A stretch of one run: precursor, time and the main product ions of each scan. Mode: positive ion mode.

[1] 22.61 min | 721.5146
mass=721.515;height=100.00
mass=309.279;height=3.33
mass=226.953;height=2.80

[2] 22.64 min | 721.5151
mass=721.515;height=100.00
mass=309.281;height=4.61
mass=226.952;height=4.23

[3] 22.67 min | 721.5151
mass=721.514;height=100.00
mass=309.277;height=2.77
mass=226.953;height=2.85

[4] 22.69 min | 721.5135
mass=721.516;height=100.00
mass=367.356;height=2.99
mass=309.280;height=2.78
mass=226.952;height=3.66

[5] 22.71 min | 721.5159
mass=721.514;height=100.00
mass=367.356;height=3.92
mass=309.280;height=3.44
mass=226.951;height=2.94

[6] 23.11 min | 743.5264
mass=743.528;height=100.00
mass=265.964;height=9.03
mass=226.953;height=6.22

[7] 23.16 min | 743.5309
mass=743.529;height=100.00
mass=309.279;height=4.50
mass=265.962;height=6.81
mass=226.951;height=8.28

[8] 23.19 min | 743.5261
mass=743.530;height=100.00
mass=265.963;height=3.98
mass=226.952;height=4.56
mass=90.977;height=3.70

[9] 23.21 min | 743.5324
mass=743.528;height=100.00
mass=309.279;height=3.96
mass=265.963;height=5.69
mass=226.951;height=8.41
mass=90.977;height=4.87

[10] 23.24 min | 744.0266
mass=744.029;height=100.00
mass=265.961;height=3.90
mass=226.950;height=3.89

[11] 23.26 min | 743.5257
mass=743.528;height=100.00
mass=367.357;height=3.16
mass=265.963;height=4.08
mass=90.977;height=4.13

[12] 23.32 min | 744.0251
mass=744.031;height=100.00
mass=90.976;height=5.59

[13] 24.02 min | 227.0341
mass=174.987;height=6.72
mass=172.988;height=14.54
mass=164.992;height=5.35
mass=162.993;height=10.66
mass=158.965;height=5.36
mass=90.977;height=100.00
mass=64.927;height=4.86
mass=62.929;height=5.09

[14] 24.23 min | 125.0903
mass=125.090;height=10.69
mass=123.092;height=100.00
mass=83.060;height=11.77
mass=82.065;height=4.30
mass=64.927;height=21.10

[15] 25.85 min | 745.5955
mass=746.012;height=5.54
mass=745.596;height=100.00
mass=745.508;height=5.23

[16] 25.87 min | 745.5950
mass=746.053;height=5.46
mass=745.595;height=100.00
mass=745.508;height=5.57

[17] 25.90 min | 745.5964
mass=746.055;height=2.94
mass=746.007;height=3.19
mass=745.597;height=100.00

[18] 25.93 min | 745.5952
mass=746.053;height=5.09
mass=746.007;height=3.76
mass=745.595;height=100.00
mass=745.507;height=3.64

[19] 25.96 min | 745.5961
mass=746.049;height=3.84
mass=745.593;height=100.00

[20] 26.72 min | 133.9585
mass=133.961;height=32.81
mass=131.962;height=56.84
mass=121.089;height=76.81
mass=120.081;height=83.79
mass=79.055;height=33.67
mass=77.039;height=26.37
mass=64.927;height=94.68
mass=62.929;height=100.00

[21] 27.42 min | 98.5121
mass=97.010;height=16.67
mass=97.000;height=8.65
mass=96.009;height=23.63
mass=89.002;height=7.58
mass=88.004;height=29.96
mass=87.004;height=100.00
mass=86.006;height=7.39
mass=83.996;height=5.24
mass=82.996;height=36.55
mass=81.937;height=33.52
mass=78.999;height=14.10
mass=77.999;height=76.07
mass=72.937;height=50.34
mass=68.993;height=14.29
mass=59.930;height=5.19
mass=57.935;height=14.33
mass=56.942;height=5.14
mass=55.934;height=16.43

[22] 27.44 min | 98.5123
mass=97.010;height=14.60
mass=96.999;height=7.07
mass=96.010;height=11.15
mass=89.002;height=7.85
mass=88.004;height=25.22
mass=87.004;height=100.00
mass=86.006;height=5.37
mass=82.997;height=28.66
mass=81.937;height=26.32
mass=79.996;height=4.68
mass=78.999;height=12.02
mass=77.999;height=65.82
mass=77.000;height=5.64
mass=72.937;height=41.14
mass=68.993;height=12.84
mass=57.935;height=9.64
mass=55.934;height=11.69

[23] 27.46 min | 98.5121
mass=97.009;height=9.82
mass=97.000;height=6.53
mass=96.009;height=12.62
mass=89.002;height=6.13
mass=88.004;height=17.16
mass=87.004;height=100.00
mass=82.996;height=32.74
mass=81.937;height=27.10
mass=78.999;height=10.24
mass=77.999;height=58.30
mass=72.937;height=42.87
mass=68.994;height=8.87
mass=57.934;height=6.45
mass=55.934;height=11.93

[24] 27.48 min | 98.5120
mass=97.009;height=7.87
mass=97.000;height=10.07
mass=96.009;height=14.03
mass=89.003;height=3.83
mass=88.004;height=13.92
mass=87.004;height=100.00
mass=86.007;height=7.72
mass=84.995;height=2.94
mass=83.996;height=3.06
mass=82.997;height=44.19
mass=81.937;height=15.94
mass=79.997;height=3.43
mass=78.999;height=9.63
mass=77.999;height=79.64
mass=77.001;height=3.48
mass=72.937;height=31.86
mass=70.942;height=2.71
mass=68.994;height=7.86
mass=57.934;height=2.96
mass=55.934;height=6.49

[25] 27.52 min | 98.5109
mass=97.000;height=6.83
mass=96.010;height=12.38
mass=88.004;height=10.68
mass=87.004;height=100.00
mass=86.006;height=6.48
mass=82.997;height=32.35
mass=81.937;height=32.81
mass=78.999;height=5.23
mass=77.999;height=58.45
mass=72.937;height=43.26
mass=68.993;height=12.84
mass=57.935;height=5.38
mass=55.934;height=13.50

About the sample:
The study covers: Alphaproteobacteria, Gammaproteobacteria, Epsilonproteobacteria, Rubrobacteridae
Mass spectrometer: maXis
Method: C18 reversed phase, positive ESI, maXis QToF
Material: bacterial cells
Extract: acetone extract of biomass
Dataset: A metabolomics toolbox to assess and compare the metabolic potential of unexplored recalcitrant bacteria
